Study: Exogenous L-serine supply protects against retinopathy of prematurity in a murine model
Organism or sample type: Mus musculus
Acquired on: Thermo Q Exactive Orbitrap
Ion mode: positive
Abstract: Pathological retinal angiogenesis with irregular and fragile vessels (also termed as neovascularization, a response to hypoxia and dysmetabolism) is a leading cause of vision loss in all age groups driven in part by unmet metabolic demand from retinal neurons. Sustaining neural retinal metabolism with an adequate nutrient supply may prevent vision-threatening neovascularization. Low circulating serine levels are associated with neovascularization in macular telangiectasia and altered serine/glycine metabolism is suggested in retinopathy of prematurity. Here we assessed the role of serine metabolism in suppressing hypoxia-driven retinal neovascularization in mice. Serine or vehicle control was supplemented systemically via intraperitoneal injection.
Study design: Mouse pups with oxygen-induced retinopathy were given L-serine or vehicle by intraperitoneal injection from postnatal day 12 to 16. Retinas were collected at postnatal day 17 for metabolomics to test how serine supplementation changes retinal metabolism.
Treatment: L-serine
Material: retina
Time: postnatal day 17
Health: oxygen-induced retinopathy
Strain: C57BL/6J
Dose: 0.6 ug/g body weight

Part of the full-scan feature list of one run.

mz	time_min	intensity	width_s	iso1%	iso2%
92.1268	8.03	2.3e4	11	-	-
138.1153	8.06	1.8e5	14	-	-
106.0500	8.06	7.7e4	16	-	-
159.0271	8.08	1.6e5	26	-	-
194.0474	8.08	1.2e5	18	-	-
230.1377	8.08	1.1e5	15	13	-
133.0987	8.08	8.3e4	15	-	-
91.1072	8.08	6.9e4	15	-	-
210.0784	8.08	5.5e4	14	-	-
227.0419	8.08	5.5e4	17	-	-
274.1637	8.08	4.3e4	19	-	-
201.0861	8.08	2.9e4	17	-	-
175.0220	8.08	2.8e4	11	-	-
390.1494	8.08	2.5e4	10	-	-
151.0973	8.08	2.3e4	15	-	-
86.0822	8.10	1.2e5	8	-	-
217.0675	8.10	1.2e5	14	-	-
171.0757	8.10	8.3e4	18	-	-
83.0608	8.10	7.7e4	35	-	-
153.0401	8.10	7.6e4	13	-	-
147.0759	8.10	4.7e4	20	-	-
176.0651	8.10	4.3e4	16	-	-
169.0716	8.10	3.7e4	90	-	-
234.9173	8.10	2.7e4	41	-	-
299.1623	8.10	2.6e4	18	-	-
235.0493	8.10	2.2e4	14	-	-
176.0369	8.10	2.2e4	20	-	-
141.1228	8.10	2.2e4	13	-	-
132.0744	8.12	2.2e5	14	-	-
137.0735	8.12	1.2e5	9	-	-
105.9535	8.12	6.0e4	10	-	-
129.0657	8.14	1.1e5	18	-	-
144.9497	8.14	4.1e4	11	-	-
269.1233	8.16	6.3e4	16	-	-
292.0660	8.16	3.1e4	22	-	-
194.8854	8.16	2.4e4	37	-	-
115.0866	8.18	1.8e5	13	-	-
130.9663	8.18	6.5e4	50	-	-
88.0509	8.18	4.9e4	36	-	-
132.9644	8.18	3.5e4	39	-	-
